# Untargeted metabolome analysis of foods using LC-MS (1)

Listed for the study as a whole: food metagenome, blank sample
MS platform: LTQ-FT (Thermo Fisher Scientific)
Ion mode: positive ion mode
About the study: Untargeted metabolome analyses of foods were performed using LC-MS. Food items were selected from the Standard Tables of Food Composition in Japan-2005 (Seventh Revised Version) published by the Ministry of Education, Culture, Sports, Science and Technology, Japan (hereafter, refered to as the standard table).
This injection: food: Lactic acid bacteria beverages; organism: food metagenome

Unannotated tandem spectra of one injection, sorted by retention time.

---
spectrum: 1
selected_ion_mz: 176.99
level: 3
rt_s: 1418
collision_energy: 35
mz: [149.069, 159.215, 114.726, 121.010, 141.002, 127.082, 135.046, 66.657]
intensity: [100, 74, 36, 11, 10, 8, 8, 7]

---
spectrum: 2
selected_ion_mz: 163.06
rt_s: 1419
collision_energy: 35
mz: [144.893, 117.006, 114.890, 126.848, 106.889, 96.862, 141.908, 91.057]
intensity: [100, 70, 10, 10, 7, 7, 1, 1]

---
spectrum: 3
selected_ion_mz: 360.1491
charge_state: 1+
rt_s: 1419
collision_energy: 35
mz: [325.132, 342.875, 212.940, 306.281, 255.100, 348.791, 342.017, 296.114, 344.765, 311.320, 352.297, 302.735, 198.059, 318.192, 351.257, 288.849, 216.176, 260.327]
intensity: [100, 89, 33, 22, 17, 15, 15, 14, 11, 10, 8, 6, 6, 5, 4, 4, 4, 3]

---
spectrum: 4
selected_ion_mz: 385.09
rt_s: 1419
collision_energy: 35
mz: [367.149, 349.031, 295.065, 276.888, 325.110, 366.400, 375.722, 258.955, 336.984, 264.928, 353.736, 325.838, 307.182, 331.018, 319.165, 301.230, 272.286, 293.108]
intensity: [100, 74, 54, 43, 25, 19, 12, 11, 9, 8, 5, 4, 4, 3, 3, 2, 2, 2]

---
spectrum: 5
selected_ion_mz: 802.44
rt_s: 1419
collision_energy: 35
mz: [504.298, 559.565, 244.155, 785.433, 603.629, 407.233, 541.545, 460.365, 630.676, 487.139, 704.575, 656.603, 260.953, 628.444, 227.200, 299.290, 736.442, 767.317]
intensity: [100, 93, 54, 50, 29, 25, 25, 24, 21, 20, 15, 14, 12, 11, 9, 9, 9, 9]

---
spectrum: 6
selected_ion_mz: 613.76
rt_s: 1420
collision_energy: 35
mz: [604.703, 595.517, 564.306, 601.010, 558.607, 565.557, 578.130, 596.645, 590.526, 523.957, 581.416, 525.161, 508.767, 555.136, 414.709, 597.474, 589.134, 569.600]
intensity: [100, 95, 83, 65, 54, 51, 48, 37, 36, 36, 31, 31, 30, 27, 25, 23, 23, 22]

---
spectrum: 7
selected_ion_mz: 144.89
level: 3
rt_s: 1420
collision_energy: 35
mz: [98.917, 84.819, 127.110, 116.756, 114.968, 109.038, 126.462, 86.997, 96.669, 100.960]
intensity: [100, 99, 58, 48, 43, 32, 29, 25, 21, 13]

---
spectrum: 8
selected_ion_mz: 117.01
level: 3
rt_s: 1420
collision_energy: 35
mz: [98.989, 68.904, 70.752]
intensity: [100, 45, 7]

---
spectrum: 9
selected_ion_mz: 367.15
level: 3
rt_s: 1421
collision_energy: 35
mz: [349.065, 336.939, 318.897, 277.016, 300.899, 282.982, 313.003, 289.042, 339.231, 251.985, 329.739, 174.948, 205.106, 174.284, 311.762, 321.050, 330.897, 276.228]
intensity: [100, 39, 32, 16, 15, 8, 7, 6, 4, 4, 4, 3, 3, 2, 2, 2, 2, 2]

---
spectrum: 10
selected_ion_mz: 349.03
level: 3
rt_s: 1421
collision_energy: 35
mz: [331.018, 341.667, 318.973, 301.020, 313.141, 277.107, 164.321, 283.180, 189.136, 303.226, 270.978, 247.415]
intensity: [100, 58, 55, 26, 14, 14, 11, 11, 7, 7, 6, 5]

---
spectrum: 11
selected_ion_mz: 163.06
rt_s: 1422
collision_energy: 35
mz: [144.894, 116.969, 134.926, 126.934, 114.873, 84.872, 106.971, 98.923]
intensity: [100, 69, 26, 10, 6, 4, 3, 2]

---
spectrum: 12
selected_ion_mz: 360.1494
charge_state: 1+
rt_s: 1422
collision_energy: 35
mz: [342.984, 324.990, 324.205, 342.000, 213.230, 310.718, 277.031, 288.992, 306.975, 197.990, 347.872, 351.743, 306.259, 296.186, 241.242, 180.965, 268.201, 179.953]
intensity: [100, 72, 39, 34, 29, 18, 15, 9, 8, 6, 6, 5, 5, 4, 4, 3, 3, 3]

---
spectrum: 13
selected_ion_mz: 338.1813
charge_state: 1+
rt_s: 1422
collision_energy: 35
mz: [195.075, 321.192, 320.220, 194.160, 167.148, 237.141, 211.969]
intensity: [100, 60, 42, 12, 5, 2, 1]

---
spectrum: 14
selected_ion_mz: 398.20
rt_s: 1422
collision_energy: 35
mz: [380.264, 195.113, 381.279, 167.150, 386.988, 389.010, 308.272, 368.838, 338.297, 362.368, 344.279, 354.828, 332.156, 292.170]
intensity: [100, 29, 29, 5, 4, 2, 2, 2, 2, 1, 1, 1, 1, 1]

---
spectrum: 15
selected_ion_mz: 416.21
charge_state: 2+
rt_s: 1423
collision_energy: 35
mz: [632.347, 585.413, 407.726, 247.084, 633.337, 398.650, 408.442, 615.510, 200.044, 586.494, 341.905, 483.183, 494.730, 183.035, 399.368, 567.435, 403.643, 511.955]
intensity: [100, 70, 41, 24, 21, 21, 14, 13, 13, 13, 12, 11, 10, 9, 8, 7, 7, 6]

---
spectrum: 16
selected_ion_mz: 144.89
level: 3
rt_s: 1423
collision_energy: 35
mz: [127.075, 84.866, 98.903, 81.267, 101.056, 117.048]
intensity: [100, 41, 27, 13, 11, 4]

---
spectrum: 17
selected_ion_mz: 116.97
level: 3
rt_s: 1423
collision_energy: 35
mz: [98.901, 68.831, 71.081]
intensity: [100, 12, 4]

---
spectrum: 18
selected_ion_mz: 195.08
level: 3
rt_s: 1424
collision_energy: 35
mz: [167.025, 125.069, 97.901, 153.130]
intensity: [100, 17, 6, 1]

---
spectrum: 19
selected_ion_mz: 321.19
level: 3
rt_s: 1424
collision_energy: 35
mz: [293.191, 195.051, 196.095, 194.076, 166.096, 177.119, 234.230, 224.047, 291.350, 274.129]
intensity: [100, 62, 32, 30, 4, 4, 4, 1, 1, 1]

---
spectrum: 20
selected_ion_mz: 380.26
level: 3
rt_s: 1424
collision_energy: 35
mz: [195.176, 306.274, 362.391, 353.180, 344.444, 167.120, 363.329, 288.330, 345.367, 290.005, 350.233, 327.359, 332.171, 289.166, 237.114, 292.297, 256.172, 320.295]
intensity: [100, 95, 32, 19, 19, 14, 12, 9, 7, 7, 6, 6, 5, 5, 4, 4, 4, 4]

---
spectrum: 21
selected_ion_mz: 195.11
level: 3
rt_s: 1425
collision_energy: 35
mz: [167.050, 124.965, 70.069, 97.890]
intensity: [100, 10, 3, 2]

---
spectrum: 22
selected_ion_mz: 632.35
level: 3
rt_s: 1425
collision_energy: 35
mz: [614.507, 615.498, 386.441, 239.113, 368.259, 350.043, 351.084, 333.436, 369.210, 222.380, 240.208]
intensity: [100, 93, 17, 11, 7, 5, 4, 3, 3, 2, 2]

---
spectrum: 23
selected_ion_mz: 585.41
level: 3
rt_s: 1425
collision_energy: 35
mz: [567.451, 549.506, 456.529, 568.444, 350.883, 550.433, 524.123, 327.962, 334.398, 421.276, 274.253, 328.566, 217.272, 259.469, 238.196, 240.301, 205.178, 223.403]
intensity: [100, 10, 8, 7, 7, 6, 6, 6, 4, 4, 4, 4, 3, 3, 2, 2, 2, 2]

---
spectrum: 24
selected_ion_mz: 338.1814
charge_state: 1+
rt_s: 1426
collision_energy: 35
mz: [195.060, 321.166, 320.215, 194.111, 167.171, 212.227]
intensity: [100, 59, 41, 11, 3, 1]

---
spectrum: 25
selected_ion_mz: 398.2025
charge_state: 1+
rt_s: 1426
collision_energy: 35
mz: [380.263, 195.130, 381.244, 388.684, 194.123, 306.364, 167.146]
intensity: [100, 24, 20, 3, 2, 2, 2]

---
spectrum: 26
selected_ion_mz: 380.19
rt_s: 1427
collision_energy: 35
mz: [362.224, 195.072, 344.311, 238.001, 212.105, 363.366, 167.022, 347.372, 308.091, 306.250, 143.016, 196.189, 343.707]
intensity: [100, 37, 12, 6, 4, 4, 3, 2, 2, 1, 1, 1, 1]

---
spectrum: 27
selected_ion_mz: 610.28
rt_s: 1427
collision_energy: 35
mz: [574.366, 592.393, 364.277, 591.759, 394.092, 412.006, 286.163, 448.382, 552.975, 582.745, 560.589, 394.713, 430.241, 477.384, 549.787, 388.050, 368.190, 596.805]
intensity: [100, 94, 24, 14, 8, 4, 3, 3, 3, 3, 2, 2, 2, 2, 1, 1, 1, 1]

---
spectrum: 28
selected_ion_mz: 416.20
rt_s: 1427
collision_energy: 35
mz: [407.941, 407.202, 247.168, 341.815, 199.976, 399.353, 328.158, 380.828, 402.736, 375.939, 325.798, 379.918, 183.109, 405.720, 371.727, 355.911, 166.005, 324.909]
intensity: [100, 88, 72, 43, 40, 29, 27, 23, 21, 20, 20, 19, 14, 9, 9, 9, 8, 8]

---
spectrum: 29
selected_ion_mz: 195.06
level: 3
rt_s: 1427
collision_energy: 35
mz: [167.117, 124.936, 97.923]
intensity: [100, 13, 8]

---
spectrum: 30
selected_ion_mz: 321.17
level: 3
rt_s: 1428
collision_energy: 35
mz: [293.261, 195.169, 196.086, 194.121, 166.296, 206.145, 275.215, 274.097, 193.421, 238.289, 291.118, 256.383, 167.090, 234.061, 96.929]
intensity: [100, 39, 30, 29, 4, 4, 3, 3, 3, 3, 2, 1, 1, 1, 1]

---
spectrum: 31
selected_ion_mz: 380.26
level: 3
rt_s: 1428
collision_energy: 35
mz: [195.142, 306.277, 362.275, 344.345, 353.422, 363.357, 289.065, 345.295, 350.305, 261.216, 290.261, 256.047, 292.275, 332.388, 320.262, 167.024, 327.499, 301.677]
intensity: [100, 77, 19, 17, 11, 10, 10, 8, 7, 6, 5, 4, 4, 4, 4, 3, 3, 2]

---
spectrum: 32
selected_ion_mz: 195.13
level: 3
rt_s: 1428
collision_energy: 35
mz: [167.057, 69.963, 125.081, 97.951]
intensity: [100, 9, 6, 3]

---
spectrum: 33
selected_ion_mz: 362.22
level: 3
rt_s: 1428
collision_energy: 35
mz: [195.142, 344.273, 316.373, 345.184, 167.225, 237.233, 212.164, 317.280, 293.317, 353.211, 228.107, 334.329]
intensity: [100, 65, 22, 9, 9, 6, 3, 2, 2, 2, 1, 1]

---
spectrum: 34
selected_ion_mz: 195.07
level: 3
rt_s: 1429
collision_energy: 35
mz: [167.035, 124.997, 97.963, 70.011, 179.437, 152.980]
intensity: [100, 25, 12, 6, 4, 2]

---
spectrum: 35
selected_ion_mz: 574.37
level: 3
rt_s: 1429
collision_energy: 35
mz: [364.258, 394.377, 376.445, 471.116, 296.251, 205.669, 300.935, 556.553, 261.103]
intensity: [100, 21, 14, 3, 3, 2, 1, 1, 1]

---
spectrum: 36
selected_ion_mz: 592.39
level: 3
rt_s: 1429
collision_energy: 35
mz: [574.162, 412.260, 286.169, 548.312, 477.123, 364.148, 394.251, 574.777]
intensity: [100, 6, 5, 4, 2, 2, 2, 1]

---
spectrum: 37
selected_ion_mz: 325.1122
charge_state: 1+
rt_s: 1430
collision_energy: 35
mz: [268.133, 288.868, 269.240, 306.995, 271.074, 162.974, 144.979, 240.891, 247.102, 229.044, 217.073, 253.080, 222.802, 212.045, 295.017, 135.014, 265.065, 235.014]
intensity: [100, 45, 42, 24, 12, 6, 4, 3, 3, 3, 2, 2, 2, 2, 2, 2, 2, 1]

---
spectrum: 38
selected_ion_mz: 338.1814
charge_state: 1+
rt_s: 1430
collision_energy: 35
mz: [195.121, 321.198, 320.237, 194.172, 167.159]
intensity: [100, 60, 35, 11, 3]

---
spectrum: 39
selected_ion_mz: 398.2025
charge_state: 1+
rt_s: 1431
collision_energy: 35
mz: [380.260, 381.243, 195.161, 167.147, 344.277, 355.673, 389.239, 362.191]
intensity: [100, 24, 21, 3, 2, 1, 1, 1]

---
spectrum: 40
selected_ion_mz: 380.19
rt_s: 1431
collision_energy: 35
mz: [362.259, 195.138, 344.267, 363.145, 290.056, 212.268, 306.192, 289.070, 238.089]
intensity: [100, 41, 11, 5, 4, 3, 2, 1, 1]

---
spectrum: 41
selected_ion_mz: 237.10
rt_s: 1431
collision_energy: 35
mz: [218.995, 191.090, 200.944, 193.171, 195.151, 183.011, 208.973, 192.214, 165.071, 207.130, 122.844, 140.851, 172.959, 163.050]
intensity: [100, 24, 20, 9, 6, 6, 6, 4, 4, 3, 3, 2, 2, 2]

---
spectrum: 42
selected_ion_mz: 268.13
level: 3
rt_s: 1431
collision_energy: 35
mz: [212.082, 252.188]
intensity: [100, 7]

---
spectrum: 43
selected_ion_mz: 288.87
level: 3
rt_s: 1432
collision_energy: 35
mz: [280.355, 271.042, 203.123, 211.068, 231.194, 243.142, 162.971, 241.202, 117.203, 252.883]
intensity: [100, 80, 67, 37, 26, 21, 20, 20, 15, 14]

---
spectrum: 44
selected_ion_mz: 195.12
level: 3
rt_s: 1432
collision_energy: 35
mz: [167.154, 125.007, 98.020, 152.868, 69.925, 96.933]
intensity: [100, 12, 7, 3, 2, 1]

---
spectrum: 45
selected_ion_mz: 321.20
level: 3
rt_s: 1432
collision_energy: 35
mz: [293.249, 195.110, 196.174, 194.003, 291.190, 303.278, 274.988, 234.274, 274.162, 166.193, 259.287, 167.220, 275.689]
intensity: [100, 60, 28, 27, 13, 10, 5, 5, 4, 4, 2, 2, 2]

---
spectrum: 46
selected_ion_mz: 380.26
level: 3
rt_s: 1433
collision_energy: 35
mz: [195.087, 306.228, 362.345, 344.263, 363.310, 320.193, 353.332, 247.213, 290.209, 166.934, 256.114, 261.314, 289.186, 275.227, 345.283, 335.277, 315.167, 350.395]
intensity: [100, 73, 28, 21, 16, 11, 8, 8, 7, 6, 6, 6, 6, 6, 5, 5, 5, 5]

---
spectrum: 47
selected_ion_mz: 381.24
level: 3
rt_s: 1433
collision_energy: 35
mz: [195.106, 353.255, 363.375, 194.019, 256.067, 237.181, 345.125, 291.139, 335.304, 305.802, 316.213, 238.156, 221.848, 317.177, 182.074, 266.041, 333.441, 241.957]
intensity: [100, 50, 48, 28, 23, 17, 17, 16, 11, 9, 8, 7, 6, 6, 5, 4, 3, 3]

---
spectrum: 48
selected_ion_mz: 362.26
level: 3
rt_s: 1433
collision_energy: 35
mz: [195.130, 344.330, 316.283, 194.436, 167.218, 124.777, 252.194, 237.156, 177.187, 166.079, 277.378, 238.385, 334.164, 196.200, 301.691]
intensity: [100, 77, 19, 9, 4, 3, 2, 2, 2, 2, 2, 1, 1, 1, 1]

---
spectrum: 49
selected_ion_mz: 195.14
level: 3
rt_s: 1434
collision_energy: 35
mz: [167.093, 124.986, 152.846, 150.091, 69.956]
intensity: [100, 14, 2, 2, 2]

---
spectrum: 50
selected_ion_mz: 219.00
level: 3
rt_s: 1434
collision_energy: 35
mz: [191.059, 201.106, 161.188, 162.921, 145.138, 172.997, 176.740, 178.862, 154.887, 96.952, 124.962, 117.210, 183.175, 151.144]
intensity: [100, 56, 27, 23, 16, 15, 13, 9, 9, 8, 8, 6, 6, 4]

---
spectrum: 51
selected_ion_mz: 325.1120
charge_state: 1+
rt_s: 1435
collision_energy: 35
mz: [268.168, 288.833, 269.244, 307.079, 271.078, 259.021, 162.835, 144.916, 240.875, 212.209, 295.149, 258.289, 222.887, 126.984, 307.972, 283.227, 228.932, 199.198]
intensity: [100, 47, 37, 17, 10, 8, 7, 4, 3, 3, 2, 2, 2, 2, 2, 2, 1, 1]

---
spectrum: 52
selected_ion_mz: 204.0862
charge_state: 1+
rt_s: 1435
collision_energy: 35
mz: [168.016, 143.979, 113.911, 186.000, 125.948, 137.967, 155.976, 96.005, 144.989, 149.990, 187.059, 126.954, 162.924, 161.935, 97.082, 109.086, 121.857, 174.012]
intensity: [100, 56, 55, 54, 41, 26, 20, 15, 13, 11, 10, 9, 5, 5, 2, 2, 2, 2]

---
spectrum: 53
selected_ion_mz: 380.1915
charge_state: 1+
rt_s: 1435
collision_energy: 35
mz: [362.236, 195.009, 344.275, 363.159, 238.194, 167.175, 306.213, 290.191, 212.066, 350.087, 334.321, 311.281, 352.892, 308.188, 320.024, 345.039]
intensity: [100, 32, 11, 5, 3, 3, 3, 3, 2, 2, 2, 2, 2, 2, 2, 2]

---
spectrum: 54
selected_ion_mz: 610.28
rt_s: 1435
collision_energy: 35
mz: [574.289, 592.321, 364.170, 549.983, 394.456, 495.476, 601.285, 570.233, 568.412, 559.468, 376.183, 286.239, 327.070, 510.825, 296.305, 543.222, 249.183, 502.801]
intensity: [100, 82, 4, 4, 3, 3, 3, 3, 3, 3, 3, 2, 2, 2, 2, 2, 1, 1]

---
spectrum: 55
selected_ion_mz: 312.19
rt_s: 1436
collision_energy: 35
mz: [197.049, 213.068, 169.011, 294.112, 115.950, 295.168, 132.940, 271.110, 276.786, 267.163, 180.017]
intensity: [100, 30, 13, 5, 4, 3, 2, 2, 2, 1, 1]

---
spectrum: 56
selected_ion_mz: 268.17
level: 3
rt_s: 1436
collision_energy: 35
mz: [212.139, 252.183]
intensity: [100, 5]

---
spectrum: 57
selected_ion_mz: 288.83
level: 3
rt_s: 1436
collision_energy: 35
mz: [253.281, 144.606, 177.154, 261.211, 225.133, 98.998, 271.019, 229.024, 259.072, 243.240]
intensity: [100, 95, 86, 59, 46, 38, 38, 28, 23, 22]

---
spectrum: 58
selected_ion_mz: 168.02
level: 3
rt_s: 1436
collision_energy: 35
mz: [109.925, 125.879, 150.000, 137.960, 127.065, 98.126, 139.863, 121.846, 108.294, 81.879]
intensity: [100, 91, 66, 28, 18, 7, 6, 6, 4, 3]

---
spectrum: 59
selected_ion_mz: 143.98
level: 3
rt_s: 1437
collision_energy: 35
mz: [125.925, 98.017, 96.455, 99.022, 83.811]
intensity: [100, 4, 2, 2, 1]

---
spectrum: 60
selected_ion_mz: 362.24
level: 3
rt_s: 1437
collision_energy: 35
mz: [195.120, 344.280, 316.547, 345.440, 237.069, 167.205, 330.132, 317.338, 334.373, 158.995]
intensity: [100, 69, 19, 8, 8, 7, 2, 2, 2, 1]

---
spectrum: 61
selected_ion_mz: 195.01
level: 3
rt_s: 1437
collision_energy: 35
mz: [167.057, 125.059, 97.905]
intensity: [100, 8, 4]

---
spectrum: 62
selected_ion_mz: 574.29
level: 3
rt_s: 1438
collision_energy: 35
mz: [364.295, 394.284, 376.255, 267.111, 291.176, 296.388, 178.090, 245.345, 377.994, 181.431, 319.076, 396.510, 499.491]
intensity: [100, 43, 22, 6, 5, 5, 4, 3, 3, 2, 2, 2, 1]

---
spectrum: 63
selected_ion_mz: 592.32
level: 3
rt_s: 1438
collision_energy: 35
mz: [574.341, 364.312, 210.987, 286.305, 412.531, 499.010, 394.357, 582.588, 376.249, 517.254, 451.505]
intensity: [100, 8, 6, 6, 5, 3, 3, 3, 2, 2, 1]

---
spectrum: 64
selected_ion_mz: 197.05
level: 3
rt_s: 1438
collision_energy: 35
mz: [169.080, 125.743, 141.186, 69.894]
intensity: [100, 7, 2, 2]

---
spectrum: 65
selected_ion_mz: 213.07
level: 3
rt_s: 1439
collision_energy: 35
mz: [116.055, 69.626]
intensity: [100, 23]

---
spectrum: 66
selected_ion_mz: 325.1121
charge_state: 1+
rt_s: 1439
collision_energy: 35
mz: [268.145, 269.193, 288.939, 307.077, 271.049, 258.737, 212.224, 163.015, 145.003, 240.944]
intensity: [100, 19, 14, 6, 4, 2, 2, 2, 1, 1]

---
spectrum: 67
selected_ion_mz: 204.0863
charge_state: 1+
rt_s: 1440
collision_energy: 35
mz: [167.998, 186.035, 113.881, 143.858, 126.011, 138.009, 156.047, 95.963, 145.068, 127.023, 149.942, 187.100, 161.925, 83.926, 59.957, 108.945, 109.951, 176.079]
intensity: [100, 61, 59, 55, 36, 32, 21, 17, 13, 8, 6, 5, 5, 3, 2, 2, 1, 1]

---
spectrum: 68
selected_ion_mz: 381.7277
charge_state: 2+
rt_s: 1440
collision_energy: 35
mz: [373.406, 634.376, 364.549, 244.219, 635.304, 363.279, 519.459, 195.111, 501.550, 471.444, 129.088, 196.229, 502.470, 343.213]
intensity: [100, 14, 8, 5, 5, 4, 4, 3, 3, 2, 2, 2, 1, 1]

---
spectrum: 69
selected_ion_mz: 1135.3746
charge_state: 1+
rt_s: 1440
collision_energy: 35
mz: [732.018, 1062.591]
intensity: [100, 34]

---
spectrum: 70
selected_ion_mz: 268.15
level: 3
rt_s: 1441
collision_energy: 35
mz: [212.032, 252.226]
intensity: [100, 7]

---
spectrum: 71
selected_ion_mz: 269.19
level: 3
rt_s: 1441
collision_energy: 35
mz: [213.067, 212.168, 253.298, 184.077]
intensity: [100, 35, 17, 1]

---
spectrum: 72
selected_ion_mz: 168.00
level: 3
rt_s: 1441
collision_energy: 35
mz: [109.912, 125.923, 149.999, 138.000, 126.744, 107.806, 121.949, 98.051, 111.985, 140.152, 96.087]
intensity: [100, 88, 70, 26, 16, 8, 7, 5, 3, 3, 2]

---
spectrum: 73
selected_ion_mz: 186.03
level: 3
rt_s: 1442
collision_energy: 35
mz: [168.044, 125.978, 156.000, 144.095, 137.904, 127.008, 113.827, 145.151, 95.968, 149.981]
intensity: [100, 52, 31, 9, 4, 3, 2, 2, 2, 1]

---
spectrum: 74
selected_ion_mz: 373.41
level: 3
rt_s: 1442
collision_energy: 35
mz: [364.799, 309.499, 244.220, 359.720, 300.381, 356.071, 343.165, 286.838, 248.263, 247.382, 315.287, 292.827, 129.008, 146.855, 245.152]
intensity: [100, 65, 45, 38, 12, 11, 9, 7, 7, 6, 5, 5, 3, 2, 2]
